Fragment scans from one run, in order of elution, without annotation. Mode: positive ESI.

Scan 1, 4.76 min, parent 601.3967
m/z (Th)	intensity
116.072	32
159.069	32
160.067	31
174.070	24
185.087	37
201.053	32
219.063	32
224.120	35
255.136	36
286.209	55
287.220	24
288.197	362
289.206	17
296.189	26
298.212	51
300.194	38
312.207	37
313.208	21
313.356	31
314.213	1000
315.218	190
316.206	35
317.218	23
318.275	38
456.020	33
569.952	38

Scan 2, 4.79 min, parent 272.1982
m/z (Th)	intensity
90.066	34
99.044	31
132.044	36
146.065	102
157.049	35
159.069	329
160.075	31
168.078	85
172.070	117
173.090	37
174.053	40
175.061	174
184.074	198
185.077	128
186.058	141
188.073	126
199.060	24
201.079	46
206.200	36
270.188	272
272.200	1000

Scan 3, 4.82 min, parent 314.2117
m/z (Th)	intensity
130.068	41
144.044	28
146.056	55
156.084	29
158.061	120
159.067	362
160.073	118
162.054	50
163.056	24
172.076	352
173.081	107
174.057	102
175.062	266
176.072	63
183.067	111
184.075	326
185.083	105
186.087	71
188.070	142
196.076	78
197.083	23
198.088	134
199.098	38
200.103	35
202.089	63
209.084	22
210.092	44
211.097	22
212.106	56
216.101	77
224.108	33
226.120	49
230.118	34
296.203	127
312.200	172
314.212	1000

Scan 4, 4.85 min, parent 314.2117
m/z (Th)	intensity
146.060	94
147.064	29
154.060	16
156.082	20
158.062	94
159.067	435
160.075	112
162.056	115
163.057	20
170.099	17
172.076	303
173.080	49
174.055	77
175.063	263
176.070	81
183.067	69
184.074	198
185.081	84
186.079	46
188.070	100
189.080	22
196.075	48
198.090	68
199.091	30
200.109	23
202.085	69
210.090	29
212.113	50
213.109	22
216.102	88
217.099	16
224.110	25
230.119	18
296.200	75
297.206	44
314.212	1000

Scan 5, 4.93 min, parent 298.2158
m/z (Th)	intensity
91.054	28
130.074	34
145.050	26
146.065	25
147.068	20
147.958	20
154.060	33
158.057	71
159.068	543
160.071	73
161.081	24
162.057	36
168.084	129
172.075	702
173.081	54
175.060	34
176.061	50
177.062	29
180.081	31
183.065	25
184.077	340
185.081	119
186.003	14
186.091	71
187.087	28
188.064	34
198.090	105
199.095	25
210.089	55
212.109	31
213.122	32
254.148	30
255.165	21
295.948	24
296.193	108
298.216	1000

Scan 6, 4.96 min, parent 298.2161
m/z (Th)	intensity
109.100	13
130.067	22
145.050	29
156.084	13
159.068	355
160.072	31
161.073	22
168.083	80
172.075	295
173.081	54
183.067	12
184.077	379
185.082	121
186.096	32
187.076	18
188.065	17
189.098	12
196.077	30
198.089	79
199.096	50
200.094	23
205.104	23
210.091	60
216.101	18
225.114	12
226.115	16
240.221	18
245.056	16
279.197	22
296.199	73
298.218	1000

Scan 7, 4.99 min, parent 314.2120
m/z (Th)	intensity
130.069	30
144.048	26
146.062	53
147.068	52
158.059	180
159.068	568
160.073	70
161.076	20
162.054	154
171.072	41
172.075	408
173.079	71
174.058	69
175.064	252
176.070	72
177.065	22
183.071	35
184.077	179
185.083	36
186.082	57
188.071	151
189.079	34
196.074	24
198.089	74
199.097	48
200.107	35
202.089	52
210.093	26
212.106	57
216.100	66
224.107	28
240.137	27
296.200	62
297.205	20
312.227	105
314.211	1000

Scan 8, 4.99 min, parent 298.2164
m/z (Th)	intensity
144.043	15
145.052	21
146.057	9
147.061	9
158.060	12
159.068	352
160.071	48
162.053	10
163.056	12
168.080	50
169.081	11
170.056	18
172.075	228
173.081	81
174.093	10
175.060	12
177.076	10
182.090	9
184.076	252
185.083	237
186.088	107
187.096	27
188.070	25
196.988	9
197.068	14
198.092	69
199.096	15
200.106	34
202.089	10
210.084	17
211.095	18
215.127	11
256.154	9
272.179	11
296.200	99
298.217	1000

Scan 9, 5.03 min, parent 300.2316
m/z (Th)	intensity
145.054	8
146.057	10
158.054	8
159.067	267
160.070	40
162.054	11
168.078	27
172.076	156
173.082	41
174.082	7
175.059	7
184.075	201
185.083	84
186.089	42
187.091	7
198.089	23
199.092	13
214.085	6
228.131	10
298.216	552
300.232	1000

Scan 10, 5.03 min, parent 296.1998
m/z (Th)	intensity
92.060	14
94.065	32
101.007	13
109.060	20
120.033	13
130.067	16
145.057	23
156.084	18
158.073	19
159.067	340
160.071	134
167.069	16
168.084	99
170.070	23
172.076	226
173.084	57
176.068	21
183.067	36
184.075	1000
185.083	382
186.088	152
187.100	16
196.076	46
198.093	63
199.095	28
210.091	114
210.931	13
211.095	56
212.103	27
214.119	15
225.113	19
264.163	19
283.912	13
296.200	69

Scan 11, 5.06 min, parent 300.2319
m/z (Th)	intensity
131.057	6
159.067	266
160.076	73
162.057	10
168.080	30
172.076	177
173.082	24
176.063	7
177.042	10
183.067	6
184.076	179
185.083	104
186.091	51
187.087	7
188.080	10
198.089	16
199.089	11
200.101	17
212.111	6
213.112	6
214.117	10
228.138	8
231.081	6
282.314	6
298.217	550
300.232	1000

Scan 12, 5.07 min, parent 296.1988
m/z (Th)	intensity
92.054	33
104.047	32
145.050	21
158.053	20
159.069	486
160.071	28
168.081	149
170.037	27
172.077	261
173.078	32
182.098	42
183.069	35
184.075	1000
185.083	368
186.087	138
187.095	31
193.044	22
196.067	36
198.092	217
200.091	26
210.090	22
211.094	44
212.099	31
225.103	25
227.097	29
228.087	25
261.136	25
268.166	25
270.237	29
272.189	20
275.322	21
284.112	38
289.188	28
294.284	21
296.200	76

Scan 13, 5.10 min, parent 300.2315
m/z (Th)	intensity
133.087	5
147.069	6
158.057	10
159.068	312
160.071	27
161.077	9
167.069	5
168.080	35
171.065	5
172.076	223
173.082	29
175.064	9
184.075	209
185.083	103
186.089	46
187.096	7
188.073	14
190.081	5
192.178	6
198.090	31
199.099	10
200.106	7
211.099	6
214.089	7
245.915	6
298.217	381
300.233	1000

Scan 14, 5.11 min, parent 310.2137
m/z (Th)	intensity
97.106	79
131.079	70
146.060	115
149.974	53
156.074	55
158.057	119
159.068	1000
159.809	45
160.078	145
162.057	238
172.076	621
173.083	89
174.056	106
175.064	53
183.072	106
184.074	468
185.079	157
186.095	270
187.096	49
188.070	64
196.081	81
197.078	68
198.093	128
199.102	49
200.081	60
209.079	96
211.102	81
214.116	117
224.105	53
226.129	66
228.142	70
231.053	60
240.132	57
241.101	51
256.175	53
257.176	66

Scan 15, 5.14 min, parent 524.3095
m/z (Th)	intensity
154.013	82
154.132	64
169.047	106
171.137	88
185.010	69
185.088	90
186.931	69
187.057	154
201.125	77
202.012	69
209.076	69
211.130	1000
219.016	74
234.115	77
244.159	53
249.849	82
263.046	64
263.123	58
287.123	64
299.116	64
305.121	103
313.100	88
317.219	64
329.124	56
332.184	61
345.240	72
353.220	82
356.222	85
357.189	791
358.173	98
367.791	74
381.262	958
382.257	64
397.231	72
399.254	58
415.242	111

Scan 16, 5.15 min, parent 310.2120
m/z (Th)	intensity
103.055	113
132.045	221
133.949	99
144.047	188
146.058	89
154.076	103
156.081	94
158.058	225
159.068	995
160.075	272
167.070	94
172.077	1000
173.084	131
174.057	253
175.060	253
183.073	286
184.072	366
186.063	146
188.073	286
193.056	146
198.086	465
199.105	183
210.086	155
219.120	141
236.119	89
245.106	94
263.113	75
284.064	94
296.322	207

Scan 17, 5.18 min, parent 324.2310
m/z (Th)	intensity
145.058	71
146.029	90
150.036	44
156.076	73
158.057	46
159.069	280
160.077	90
172.076	778
173.087	126
182.095	36
183.067	66
184.075	358
185.079	214
186.089	163
186.869	39
187.096	46
190.032	105
191.833	36
196.068	56
197.082	44
198.090	479
199.101	182
200.104	144
210.090	127
212.104	92
224.101	58
225.152	36
226.114	37
228.126	61
238.131	32
239.125	36
240.141	34
242.161	34
273.253	32
284.235	32
324.230	1000

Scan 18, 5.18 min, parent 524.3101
m/z (Th)	intensity
79.053	72
153.128	51
169.046	185
172.066	72
172.132	79
186.080	104
187.057	81
211.052	74
211.128	573
221.029	44
227.078	53
227.155	69
229.142	72
247.105	46
263.114	85
264.049	104
271.150	95
281.127	74
287.112	46
298.223	48
300.241	51
305.131	72
357.189	577
358.195	143
381.259	1000
381.409	58
382.244	58
391.175	65
395.162	48
401.178	65
409.183	95
453.437	90

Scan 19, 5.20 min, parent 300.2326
m/z (Th)	intensity
145.055	5
158.068	6
159.068	306
160.073	30
168.083	23
172.076	181
173.082	28
174.080	6
184.076	194
185.083	98
186.089	37
198.095	16
199.095	7
214.120	12
228.139	6
298.218	384
300.234	1000

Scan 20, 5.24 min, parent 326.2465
m/z (Th)	intensity
98.063	16
131.065	19
146.042	19
158.061	41
159.069	260
160.073	132
168.084	22
172.076	336
173.081	48
174.048	26
175.063	27
180.054	32
183.065	51
183.184	17
184.074	161
185.085	59
186.092	45
187.096	35
190.031	52
194.091	17
196.081	23
198.092	121
199.100	33
200.100	39
202.084	16
209.057	21
210.091	42
211.117	16
212.105	23
216.101	23
225.118	17
226.119	38
230.120	17
232.858	23
324.232	495
326.249	1000

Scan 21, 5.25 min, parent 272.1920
m/z (Th)	intensity
147.068	245
159.067	657
160.063	259
168.076	147
172.076	405
174.061	147
175.055	336
184.076	930
186.086	224
188.070	364
212.100	398
260.159	154
268.167	203
270.189	1000

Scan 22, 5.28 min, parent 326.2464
m/z (Th)	intensity
129.073	22
144.046	17
146.030	15
148.021	22
155.066	24
158.055	20
159.068	164
160.075	44
169.152	18
172.075	241
173.079	67
174.086	20
176.068	15
182.107	21
183.063	20
184.073	116
185.085	30
186.086	15
190.034	48
191.048	15
192.039	14
196.067	19
197.102	19
198.090	147
199.090	24
200.113	36
201.125	22
214.125	20
215.099	18
226.118	29
230.114	18
254.153	45
312.197	19
323.217	22
324.234	347
326.248	1000

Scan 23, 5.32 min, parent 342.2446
m/z (Th)	intensity
91.054	34
95.075	46
132.081	39
155.059	37
156.079	51
158.061	61
159.068	327
160.075	144
168.101	47
170.089	67
171.067	93
172.072	316
173.083	74
184.077	119
186.087	106
188.077	41
196.081	89
198.090	150
199.067	39
200.107	111
214.131	36
216.092	40
217.105	37
226.119	39
230.111	57
238.131	40
240.132	36
244.136	40
258.153	44
280.177	44
282.176	36
290.285	36
296.300	39
324.227	91
340.229	210
342.242	1000

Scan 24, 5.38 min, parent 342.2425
m/z (Th)	intensity
91.054	50
155.074	40
156.076	50
157.057	37
158.062	62
159.067	265
160.076	57
162.049	35
172.077	151
173.081	67
174.053	84
175.066	151
176.077	41
183.078	58
184.076	97
185.087	41
186.066	76
188.074	102
189.078	30
197.086	27
198.092	110
199.091	35
200.106	137
202.084	81
210.094	61
212.109	62
214.095	36
224.103	43
238.127	79
244.139	97
254.146	56
267.170	43
283.226	40
324.230	44
340.225	174
342.244	1000

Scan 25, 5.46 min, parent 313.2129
m/z (Th)	intensity
118.051	118
130.064	141
133.057	147
146.059	971
147.064	141
158.066	141
172.083	153
174.060	430
175.067	1000
176.069	182
183.073	159
184.074	430
185.082	218
186.079	259
188.070	647
189.080	247
198.081	112
199.087	171
200.069	129
201.216	141
202.087	323
208.118	118
214.092	112
228.098	135
270.186	177
296.322	194
297.223	112
298.224	129
311.253	147

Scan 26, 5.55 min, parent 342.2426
m/z (Th)	intensity
105.038	43
130.067	73
145.043	43
146.065	34
158.059	71
159.067	186
160.071	71
162.052	79
167.077	41
172.076	235
173.087	69
174.050	45
176.060	38
178.045	32
184.074	74
186.088	115
187.049	48
188.070	100
189.089	43
198.097	105
199.096	41
200.108	91
202.104	35
214.095	33
224.110	32
230.137	48
256.165	34
259.142	34
270.185	41
296.300	38
312.220	40
324.233	116
324.365	32
325.229	74
340.286	32
342.245	1000

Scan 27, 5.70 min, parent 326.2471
m/z (Th)	intensity
95.063	85
101.020	89
144.080	111
146.036	70
159.068	219
160.067	130
163.032	70
172.058	196
173.078	78
174.078	81
176.077	148
184.079	174
185.084	185
186.098	107
188.073	111
189.001	74
190.034	230
198.098	148
206.026	70
217.039	107
270.195	74
310.315	115
326.242	1000

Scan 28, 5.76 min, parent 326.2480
m/z (Th)	intensity
146.025	150
159.066	284
160.060	83
172.063	137
172.141	86
173.074	78
174.095	51
184.077	382
185.082	115
186.086	108
190.030	120
198.093	78
211.098	64
212.109	69
214.119	51
245.110	54
269.128	78
273.137	54
324.272	66
326.246	1000

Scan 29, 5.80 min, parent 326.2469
m/z (Th)	intensity
146.024	56
159.070	451
168.082	61
172.070	181
184.075	188
185.081	127
186.096	224
186.228	56
190.025	190
198.086	90
206.045	61
226.166	90
228.136	78
256.164	56
258.106	68
263.118	51
277.165	78
326.246	1000

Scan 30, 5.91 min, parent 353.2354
m/z (Th)	intensity
172.073	1000
173.079	278
186.094	185
243.183	204
244.148	194
305.220	231
310.218	194
336.226	204
350.267	278
351.341	324

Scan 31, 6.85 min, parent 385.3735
m/z (Th)	intensity
183.167	115
272.201	66
303.303	75
314.194	69
321.307	89
324.325	1000
325.339	202
383.279	141

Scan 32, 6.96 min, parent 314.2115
m/z (Th)	intensity
104.047	82
134.059	103
147.061	132
160.108	78
172.074	193
174.042	136
175.064	1000
176.060	82
183.064	90
184.083	123
186.056	132
187.061	107
188.083	119
189.072	103
198.090	99
212.073	95
213.076	136
217.049	99
225.076	115
228.098	103
230.124	82
244.129	95
260.055	214
275.069	99
290.948	78
296.235	107
312.197	66
312.374	202

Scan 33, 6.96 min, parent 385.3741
m/z (Th)	intensity
83.093	70
85.104	70
111.120	60
114.096	57
121.097	104
174.137	55
198.216	65
230.192	65
288.199	55
322.978	49
324.324	1000
325.330	99
326.322	104
382.351	62

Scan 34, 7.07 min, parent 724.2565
m/z (Th)	intensity
215.136	21
223.048	28
226.949	24
241.195	48
281.094	24
313.008	16
331.053	20
333.034	34
335.037	34
359.046	64
361.050	25
377.049	29
399.085	62
403.113	29
415.109	52
433.116	21
477.071	25
479.026	24
493.156	18
494.147	24
549.234	17
582.542	18
611.146	17
627.165	78
628.167	23
667.197	138
668.200	35
669.191	71
670.214	33
683.232	1000
684.234	384
685.227	467
686.234	117
687.222	17
701.233	29
721.371	18

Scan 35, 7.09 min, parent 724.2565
m/z (Th)	intensity
260.161	19
271.201	16
279.113	23
281.090	15
286.182	21
297.089	16
313.199	16
333.030	27
335.039	23
342.247	23
349.052	15
359.037	45
361.051	23
370.066	18
379.052	18
399.071	28
401.072	15
413.256	20
415.107	54
417.102	26
478.061	15
497.056	17
549.207	34
550.216	20
571.105	19
611.121	21
627.166	50
628.175	16
629.160	31
667.195	126
668.204	22
669.194	57
683.230	1000
684.229	265
685.228	383
686.233	60

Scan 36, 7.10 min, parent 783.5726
m/z (Th)	intensity
129.051	13
162.129	10
189.018	11
281.175	38
281.971	16
286.236	11
288.192	29
289.188	11
301.139	75
302.142	21
314.220	15
321.168	17
385.127	12
389.366	13
389.457	13
391.276	32
393.294	1000
394.296	264
395.301	28
406.306	14
410.163	11
413.263	527
414.264	174
416.266	10
417.951	10
455.269	12
496.360	11
515.803	23
525.781	15
561.595	18
611.445	15
644.280	14
656.815	15
768.772	12
779.572	11
780.534	10

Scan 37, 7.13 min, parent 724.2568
m/z (Th)	intensity
95.082	26
241.202	32
260.165	29
279.108	44
281.084	26
287.191	26
300.196	34
314.194	22
321.032	25
349.058	24
351.042	24
359.045	91
361.043	32
399.083	55
400.074	27
413.264	37
415.109	113
416.110	37
417.104	41
433.103	44
449.100	24
493.163	24
497.512	24
612.134	29
627.172	29
629.165	38
667.202	139
668.196	59
669.193	30
682.727	24
683.232	1000
684.230	346
685.231	523
686.229	104
687.240	37
688.200	23

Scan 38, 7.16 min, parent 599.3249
m/z (Th)	intensity
130.060	11
138.044	9
151.147	17
203.100	8
213.113	13
215.109	9
217.133	9
226.944	10
260.166	189
261.171	41
262.203	9
286.186	12
287.184	13
296.168	9
296.245	10
312.181	9
313.077	10
314.205	13
324.319	12
341.224	11
398.235	9
399.216	17
443.221	9
445.263	10
455.217	10
462.289	12
465.254	10
482.291	11
506.287	15
583.314	10
594.684	13
596.395	13
596.593	13
597.369	12
597.527	10
599.328	1000

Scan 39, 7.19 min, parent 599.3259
m/z (Th)	intensity
214.129	5
235.072	6
260.163	117
261.166	48
262.161	10
272.201	6
286.181	17
287.177	9
288.204	8
315.217	6
561.977	5
597.477	6
599.327	1000

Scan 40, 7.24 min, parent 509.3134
m/z (Th)	intensity
258.149	76
268.178	69
283.259	112
287.177	106
378.404	88
422.378	60
453.425	85
459.335	57
465.324	115
494.477	73
507.327	69
509.315	1000

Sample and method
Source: Pseudomonas aeruginosa
Acquired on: microTOF LC
Study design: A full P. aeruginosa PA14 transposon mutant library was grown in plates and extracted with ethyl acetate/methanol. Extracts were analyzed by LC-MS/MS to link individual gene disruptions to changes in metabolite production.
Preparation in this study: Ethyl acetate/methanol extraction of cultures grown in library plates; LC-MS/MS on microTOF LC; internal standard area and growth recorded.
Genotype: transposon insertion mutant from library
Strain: PA14
Extract: ethyl acetate/methanol
Title: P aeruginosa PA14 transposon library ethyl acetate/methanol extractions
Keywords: proteomics
